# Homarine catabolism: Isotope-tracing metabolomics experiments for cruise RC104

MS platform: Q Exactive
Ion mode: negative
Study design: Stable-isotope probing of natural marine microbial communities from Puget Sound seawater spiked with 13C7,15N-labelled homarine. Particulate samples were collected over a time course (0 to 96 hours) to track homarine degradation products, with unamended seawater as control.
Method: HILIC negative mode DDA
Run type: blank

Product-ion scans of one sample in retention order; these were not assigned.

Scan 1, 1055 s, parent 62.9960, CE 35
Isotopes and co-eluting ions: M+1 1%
main peaks (over 20%) at m/z 62.996.

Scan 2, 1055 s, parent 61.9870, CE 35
main peaks (over 20%) at m/z 61.987	61.995.
other peaks (up to 20%) at m/z 60.992.

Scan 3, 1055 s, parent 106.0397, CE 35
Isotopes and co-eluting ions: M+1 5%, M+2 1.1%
main peaks (over 20%) at m/z 106.040.
other peaks (up to 20%) at m/z 59.995	64.018	65.013.

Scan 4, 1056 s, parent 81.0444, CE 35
main peaks (over 20%) at m/z 81.045.
other peaks (up to 20%) at m/z 64.018	65.013.

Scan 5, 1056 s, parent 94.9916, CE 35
main peaks (over 20%) at m/z 76.969	94.992.

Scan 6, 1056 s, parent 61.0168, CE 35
main peaks (over 20%) at m/z 60.992.

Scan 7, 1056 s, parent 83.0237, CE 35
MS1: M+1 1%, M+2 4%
main peaks (over 20%) at m/z 83.024.
other peaks (up to 20%) at m/z 65.013	68.000.

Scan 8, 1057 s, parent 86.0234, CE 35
main peaks (over 20%) at m/z 86.023.
other peaks (up to 20%) at m/z 52.057	58.979	65.898	69.087	72.088	76.916.

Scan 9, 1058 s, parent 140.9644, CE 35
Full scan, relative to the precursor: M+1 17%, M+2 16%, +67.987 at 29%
main peaks (over 20%) at m/z 74.993.
other peaks (up to 20%) at m/z 63.961.

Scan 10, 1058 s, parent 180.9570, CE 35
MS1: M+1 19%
main peaks (over 20%) at m/z 74.993	140.965.
other peaks (up to 20%) at m/z 158.975	180.957.

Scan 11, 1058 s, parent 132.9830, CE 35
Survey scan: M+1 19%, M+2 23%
main peaks (over 20%) at m/z 132.983.
other peaks (up to 20%) at m/z 65.013	74.993	82.040	91.029	92.032	93.000	106.040.

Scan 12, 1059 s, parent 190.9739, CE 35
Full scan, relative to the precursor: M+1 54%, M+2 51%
main peaks (over 20%) at m/z 190.974.
other peaks (up to 20%) at m/z 74.993	76.990	90.970	132.983	134.981	150.958	164.938.

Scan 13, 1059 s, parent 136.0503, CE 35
main peaks (over 20%) at m/z 63.961	65.013	67.029	78.958	94.039	106.040	109.040	118.040	136.051.
other peaks (up to 20%) at m/z 96.032.

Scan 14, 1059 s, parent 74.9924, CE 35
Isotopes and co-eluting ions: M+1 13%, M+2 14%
main peaks (over 20%) at m/z 74.993.

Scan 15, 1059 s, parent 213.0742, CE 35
main peaks (over 20%) at m/z 64.969	213.078.
other peaks (up to 20%) at m/z 63.961	92.049	93.053	136.043	141.001	142.004	147.100	149.115.

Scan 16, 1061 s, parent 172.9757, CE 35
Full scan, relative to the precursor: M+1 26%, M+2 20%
main peaks (over 20%) at m/z 74.993	132.983	172.976.
other peaks (up to 20%) at m/z 65.013	90.970	91.029	132.056	146.035	154.947	154.959.

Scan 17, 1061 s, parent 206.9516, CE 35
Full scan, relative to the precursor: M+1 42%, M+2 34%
main peaks (over 20%) at m/z 206.952.
other peaks (up to 20%) at m/z 74.993	132.983	188.941.

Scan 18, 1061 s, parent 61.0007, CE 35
main peaks (over 20%) at m/z 60.992.

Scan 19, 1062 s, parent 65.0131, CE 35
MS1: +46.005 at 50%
main peaks (over 20%) at m/z 65.013.
other peaks (up to 20%) at m/z 64.005	64.969.

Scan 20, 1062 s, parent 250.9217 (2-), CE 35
main peaks (over 20%) at m/z 74.992	202.947	215.937	224.942	225.442	237.904	237.933	238.432	268.965	276.942.

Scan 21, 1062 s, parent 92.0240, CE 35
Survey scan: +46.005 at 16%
main peaks (over 20%) at m/z 65.013	92.024.
other peaks (up to 20%) at m/z 50.002.

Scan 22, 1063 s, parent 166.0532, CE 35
main peaks (over 20%) at m/z 79.956	166.054.
other peaks (up to 20%) at m/z 74.993	80.964	82.040	97.040	124.050	150.008.

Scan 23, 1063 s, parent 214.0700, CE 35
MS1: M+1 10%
main peaks (over 20%) at m/z 66.965	214.070.
other peaks (up to 20%) at m/z 64.969	65.957	92.049	138.038	142.996	146.096	148.112	158.007.

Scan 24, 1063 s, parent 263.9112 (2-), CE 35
main peaks (over 20%) at m/z 215.937	224.942	237.920	237.932	250.412	250.909	250.924	251.423	259.927	263.911.

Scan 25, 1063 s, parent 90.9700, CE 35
main peaks (over 20%) at m/z 90.970.
other peaks (up to 20%) at m/z 50.002	74.990	83.005.

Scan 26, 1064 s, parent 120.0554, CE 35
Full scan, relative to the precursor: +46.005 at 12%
main peaks (over 20%) at m/z 120.056.
other peaks (up to 20%) at m/z 61.987	65.013	79.029	92.024	93.008	94.992	102.877	105.032.

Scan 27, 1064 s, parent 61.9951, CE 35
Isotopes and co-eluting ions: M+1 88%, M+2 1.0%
main peaks (over 20%) at m/z 61.987	61.995.
other peaks (up to 20%) at m/z 60.992.

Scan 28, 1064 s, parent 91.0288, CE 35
main peaks (over 20%) at m/z 50.002	74.990	91.029.
other peaks (up to 20%) at m/z 59.966	64.018.

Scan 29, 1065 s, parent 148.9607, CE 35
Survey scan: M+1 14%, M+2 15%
main peaks (over 20%) at m/z 74.993	148.961.

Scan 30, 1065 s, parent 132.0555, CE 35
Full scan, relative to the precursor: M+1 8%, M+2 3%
main peaks (over 20%) at m/z 67.029	81.045	91.029	105.045	132.056.
other peaks (up to 20%) at m/z 58.029	64.018	65.013	74.993.

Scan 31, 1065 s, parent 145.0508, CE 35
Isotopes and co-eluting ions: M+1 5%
main peaks (over 20%) at m/z 118.040	145.051.
other peaks (up to 20%) at m/z 64.018	65.013	77.013.

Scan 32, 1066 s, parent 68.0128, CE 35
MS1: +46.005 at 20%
main peaks (over 20%) at m/z 50.002	68.013.
other peaks (up to 20%) at m/z 65.997.

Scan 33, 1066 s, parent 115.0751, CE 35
main peaks (over 20%) at m/z 74.993	115.075.
other peaks (up to 20%) at m/z 50.960	71.013	71.049	73.040	81.914	89.013	97.930	106.012.

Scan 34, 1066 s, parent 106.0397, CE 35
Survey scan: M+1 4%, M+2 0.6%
main peaks (over 20%) at m/z 106.040.
other peaks (up to 20%) at m/z 64.018	65.013	69.909	72.982	79.029.

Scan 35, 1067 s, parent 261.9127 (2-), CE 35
main peaks (over 20%) at m/z 235.933	244.939	257.929	258.430	261.913	270.919.
other peaks (up to 20%) at m/z 74.992	215.937	224.942	428.886.

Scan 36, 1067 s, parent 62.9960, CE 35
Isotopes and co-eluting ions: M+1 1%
main peaks (over 20%) at m/z 62.996.
other peaks (up to 20%) at m/z 60.992.

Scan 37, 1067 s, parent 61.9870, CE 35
main peaks (over 20%) at m/z 61.987	61.995.
other peaks (up to 20%) at m/z 60.992.

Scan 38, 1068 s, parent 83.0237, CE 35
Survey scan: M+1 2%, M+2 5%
main peaks (over 20%) at m/z 83.024.
other peaks (up to 20%) at m/z 65.013.

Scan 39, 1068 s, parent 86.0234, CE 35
main peaks (over 20%) at m/z 86.023.
other peaks (up to 20%) at m/z 52.979	78.881	78.990.

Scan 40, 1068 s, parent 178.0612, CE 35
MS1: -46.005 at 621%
main peaks (over 20%) at m/z 61.987	74.992	82.040	86.959	119.024	137.940	151.050	178.062.

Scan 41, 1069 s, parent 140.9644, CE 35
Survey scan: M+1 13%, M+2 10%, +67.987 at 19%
main peaks (over 20%) at m/z 74.993.
other peaks (up to 20%) at m/z 63.961.

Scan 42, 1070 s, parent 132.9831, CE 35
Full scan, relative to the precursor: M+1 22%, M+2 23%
main peaks (over 20%) at m/z 132.983.
other peaks (up to 20%) at m/z 65.013	74.993	91.029	92.024	93.000	106.040.

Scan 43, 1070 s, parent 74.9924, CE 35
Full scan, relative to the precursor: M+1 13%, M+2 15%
main peaks (over 20%) at m/z 74.993.

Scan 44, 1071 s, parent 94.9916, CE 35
main peaks (over 20%) at m/z 76.969	94.992.

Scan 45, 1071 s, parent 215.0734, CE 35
main peaks (over 20%) at m/z 66.965	148.961	215.074.
other peaks (up to 20%) at m/z 65.957	93.053	144.000	144.008	147.100	149.115	174.940.

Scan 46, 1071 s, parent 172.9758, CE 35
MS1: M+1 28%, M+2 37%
main peaks (over 20%) at m/z 74.993	132.983	172.976.
other peaks (up to 20%) at m/z 90.970	132.055	146.035	154.947	154.959.

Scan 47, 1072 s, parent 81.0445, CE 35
main peaks (over 20%) at m/z 81.045.
other peaks (up to 20%) at m/z 57.888	64.018	65.013	78.980	79.027.

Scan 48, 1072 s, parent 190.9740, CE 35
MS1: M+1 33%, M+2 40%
main peaks (over 20%) at m/z 190.974.
other peaks (up to 20%) at m/z 74.993	90.970	132.983	134.981	150.958	164.939.

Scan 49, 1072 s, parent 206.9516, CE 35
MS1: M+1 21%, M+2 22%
main peaks (over 20%) at m/z 206.952.
other peaks (up to 20%) at m/z 74.993	132.983	148.961.

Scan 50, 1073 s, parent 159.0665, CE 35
main peaks (over 20%) at m/z 65.013	74.993	78.918	93.053	106.040	118.040	132.056	159.067.
other peaks (up to 20%) at m/z 76.990	119.048.

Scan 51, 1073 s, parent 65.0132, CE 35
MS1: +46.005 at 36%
main peaks (over 20%) at m/z 65.013.
other peaks (up to 20%) at m/z 64.005	64.969.

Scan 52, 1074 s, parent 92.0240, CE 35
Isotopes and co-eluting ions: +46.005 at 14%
main peaks (over 20%) at m/z 65.013	92.024.
other peaks (up to 20%) at m/z 50.002.

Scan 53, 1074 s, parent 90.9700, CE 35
main peaks (over 20%) at m/z 90.970.
other peaks (up to 20%) at m/z 50.002	55.935	59.966	64.018	74.990.

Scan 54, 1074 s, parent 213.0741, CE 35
main peaks (over 20%) at m/z 64.969	213.078.
other peaks (up to 20%) at m/z 63.961	92.049	93.053	136.043	141.000	142.004	147.100	149.115.

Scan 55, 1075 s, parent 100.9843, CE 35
main peaks (over 20%) at m/z 56.995	58.029	60.992	74.992.
other peaks (up to 20%) at m/z 75.877	83.023	83.030.

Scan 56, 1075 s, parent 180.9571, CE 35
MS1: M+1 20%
main peaks (over 20%) at m/z 74.993	140.964.
other peaks (up to 20%) at m/z 158.975.

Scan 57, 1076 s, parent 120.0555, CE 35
main peaks (over 20%) at m/z 120.055.
other peaks (up to 20%) at m/z 61.987	65.013	78.969	79.029	93.008	94.992	105.032.

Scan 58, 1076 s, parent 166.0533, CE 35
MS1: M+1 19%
main peaks (over 20%) at m/z 79.956	166.053.
other peaks (up to 20%) at m/z 80.964	81.044	82.040	97.039	109.040	123.055	124.051.

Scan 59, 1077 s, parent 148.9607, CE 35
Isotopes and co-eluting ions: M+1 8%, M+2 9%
main peaks (over 20%) at m/z 74.993	148.961.

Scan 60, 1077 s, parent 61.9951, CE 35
main peaks (over 20%) at m/z 61.987	61.995.
other peaks (up to 20%) at m/z 60.992.

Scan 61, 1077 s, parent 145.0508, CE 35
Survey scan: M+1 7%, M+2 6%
main peaks (over 20%) at m/z 118.040	145.051.
other peaks (up to 20%) at m/z 56.965	64.018	77.013	100.925	101.923	105.032.

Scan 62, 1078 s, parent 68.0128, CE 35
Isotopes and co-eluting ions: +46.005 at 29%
main peaks (over 20%) at m/z 50.002	68.013.
other peaks (up to 20%) at m/z 65.997.

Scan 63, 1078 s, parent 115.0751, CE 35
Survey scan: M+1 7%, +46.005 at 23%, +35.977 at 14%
main peaks (over 20%) at m/z 73.039	74.993	115.075.
other peaks (up to 20%) at m/z 59.013	71.013	71.049	79.071	82.012	89.013	97.930.

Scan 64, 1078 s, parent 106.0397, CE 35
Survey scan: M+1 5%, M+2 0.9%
main peaks (over 20%) at m/z 106.040.
other peaks (up to 20%) at m/z 64.018	65.013	72.894.

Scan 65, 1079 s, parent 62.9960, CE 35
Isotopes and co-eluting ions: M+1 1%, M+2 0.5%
main peaks (over 20%) at m/z 62.996.
other peaks (up to 20%) at m/z 60.992.

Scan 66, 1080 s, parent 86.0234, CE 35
main peaks (over 20%) at m/z 86.023.
other peaks (up to 20%) at m/z 51.107	54.311	55.815	55.853	56.387	59.286	66.549	72.213.

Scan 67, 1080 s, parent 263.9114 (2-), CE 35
main peaks (over 20%) at m/z 215.937	224.942	237.920	237.932	238.432	250.909	250.923	259.429	259.927	263.912.

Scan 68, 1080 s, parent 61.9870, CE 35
main peaks (over 20%) at m/z 61.987	61.995.
other peaks (up to 20%) at m/z 60.992.

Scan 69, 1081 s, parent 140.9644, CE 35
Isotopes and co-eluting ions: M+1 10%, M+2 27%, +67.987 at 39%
main peaks (over 20%) at m/z 74.993.
other peaks (up to 20%) at m/z 63.961.

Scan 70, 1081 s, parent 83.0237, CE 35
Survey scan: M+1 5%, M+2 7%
main peaks (over 20%) at m/z 83.024.
other peaks (up to 20%) at m/z 65.013.

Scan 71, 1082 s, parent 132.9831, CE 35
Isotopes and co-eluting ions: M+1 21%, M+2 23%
main peaks (over 20%) at m/z 132.983.
other peaks (up to 20%) at m/z 65.013	74.993	91.029	92.032	93.000	106.040.

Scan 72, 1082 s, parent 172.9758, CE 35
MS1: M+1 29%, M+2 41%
main peaks (over 20%) at m/z 74.993	132.983	172.976.
other peaks (up to 20%) at m/z 65.013	90.970	91.029	132.056	146.035	154.947	154.959.

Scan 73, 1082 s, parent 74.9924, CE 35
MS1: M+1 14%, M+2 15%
main peaks (over 20%) at m/z 74.993.

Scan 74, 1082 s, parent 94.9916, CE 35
main peaks (over 20%) at m/z 76.969	94.992.

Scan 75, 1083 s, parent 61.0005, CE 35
main peaks (over 20%) at m/z 60.992.

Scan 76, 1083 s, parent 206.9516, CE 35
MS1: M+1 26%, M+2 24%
main peaks (over 20%) at m/z 206.952.
other peaks (up to 20%) at m/z 74.993	132.983.

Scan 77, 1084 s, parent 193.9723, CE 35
main peaks (over 20%) at m/z 193.972.
other peaks (up to 20%) at m/z 61.030	61.052	61.987	69.101	74.992	136.939	153.846.

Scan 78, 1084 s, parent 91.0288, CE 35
main peaks (over 20%) at m/z 50.002	74.990	91.029.
other peaks (up to 20%) at m/z 59.966	63.918	87.032.

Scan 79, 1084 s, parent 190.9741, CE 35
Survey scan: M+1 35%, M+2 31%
main peaks (over 20%) at m/z 190.974.
other peaks (up to 20%) at m/z 74.992	76.990	90.970	132.983	134.981	150.958	164.939.

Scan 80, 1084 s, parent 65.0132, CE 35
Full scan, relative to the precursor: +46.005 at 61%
main peaks (over 20%) at m/z 65.013.
other peaks (up to 20%) at m/z 64.005	64.969.

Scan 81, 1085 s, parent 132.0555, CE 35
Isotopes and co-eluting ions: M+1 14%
main peaks (over 20%) at m/z 67.029	91.029	105.045	132.056.
other peaks (up to 20%) at m/z 58.029	64.018	65.013	74.993	81.045.

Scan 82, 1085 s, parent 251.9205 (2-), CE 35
main peaks (over 20%) at m/z 74.992	216.936	225.442	225.942	226.442	238.432	238.930	251.921	269.966	277.943.

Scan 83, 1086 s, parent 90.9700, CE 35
main peaks (over 20%) at m/z 90.970.
other peaks (up to 20%) at m/z 50.002	69.930	72.994	73.052	74.989.

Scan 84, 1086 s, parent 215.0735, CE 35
main peaks (over 20%) at m/z 66.965	148.961	215.074.
other peaks (up to 20%) at m/z 65.957	93.053	144.000	144.008	147.100	149.115	174.940.

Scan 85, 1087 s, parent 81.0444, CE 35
main peaks (over 20%) at m/z 81.045.
other peaks (up to 20%) at m/z 64.018	65.013.

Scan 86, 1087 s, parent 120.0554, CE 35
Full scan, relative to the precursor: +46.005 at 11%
main peaks (over 20%) at m/z 120.056.
other peaks (up to 20%) at m/z 61.987	65.013	79.029	93.008	93.044	94.992	105.032.

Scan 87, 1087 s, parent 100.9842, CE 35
main peaks (over 20%) at m/z 56.994	58.029	60.992	74.993.
other peaks (up to 20%) at m/z 65.923.

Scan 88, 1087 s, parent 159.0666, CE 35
main peaks (over 20%) at m/z 65.013	74.993	78.918	93.053	106.040	118.040	132.056	159.067.
other peaks (up to 20%) at m/z 76.990	119.048.

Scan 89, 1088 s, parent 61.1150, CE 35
main peaks (over 20%) at m/z 60.992.

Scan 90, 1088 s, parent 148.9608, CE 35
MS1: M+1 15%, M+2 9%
main peaks (over 20%) at m/z 74.993	148.961.

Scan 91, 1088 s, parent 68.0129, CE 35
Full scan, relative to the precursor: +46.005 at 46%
main peaks (over 20%) at m/z 50.002	68.013.
other peaks (up to 20%) at m/z 65.997.

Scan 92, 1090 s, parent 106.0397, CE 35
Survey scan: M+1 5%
main peaks (over 20%) at m/z 106.040.
other peaks (up to 20%) at m/z 64.018	65.013	73.081.

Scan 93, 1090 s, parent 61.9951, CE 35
main peaks (over 20%) at m/z 61.987	61.995.
other peaks (up to 20%) at m/z 60.992.

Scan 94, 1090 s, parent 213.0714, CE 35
main peaks (over 20%) at m/z 63.961	64.969	142.004	147.100	149.115.
other peaks (up to 20%) at m/z 92.049	93.053	136.043	141.000	157.015.

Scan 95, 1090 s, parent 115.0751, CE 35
main peaks (over 20%) at m/z 73.039	74.993	115.075.
other peaks (up to 20%) at m/z 59.013	63.907	71.013	71.049	84.030.

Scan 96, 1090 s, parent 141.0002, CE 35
main peaks (over 20%) at m/z 74.993.
other peaks (up to 20%) at m/z 63.961	141.000.

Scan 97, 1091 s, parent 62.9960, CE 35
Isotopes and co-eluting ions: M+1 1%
main peaks (over 20%) at m/z 62.996.
other peaks (up to 20%) at m/z 60.992.

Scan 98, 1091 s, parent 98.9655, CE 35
main peaks (over 20%) at m/z 82.953.

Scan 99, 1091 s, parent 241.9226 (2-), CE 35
main peaks (over 20%) at m/z 74.993	202.954	215.944	217.330	228.933	229.434	241.923.
other peaks (up to 20%) at m/z 206.938	216.444	228.905.

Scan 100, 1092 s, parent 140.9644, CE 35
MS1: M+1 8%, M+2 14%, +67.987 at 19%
main peaks (over 20%) at m/z 74.992.
other peaks (up to 20%) at m/z 63.961.
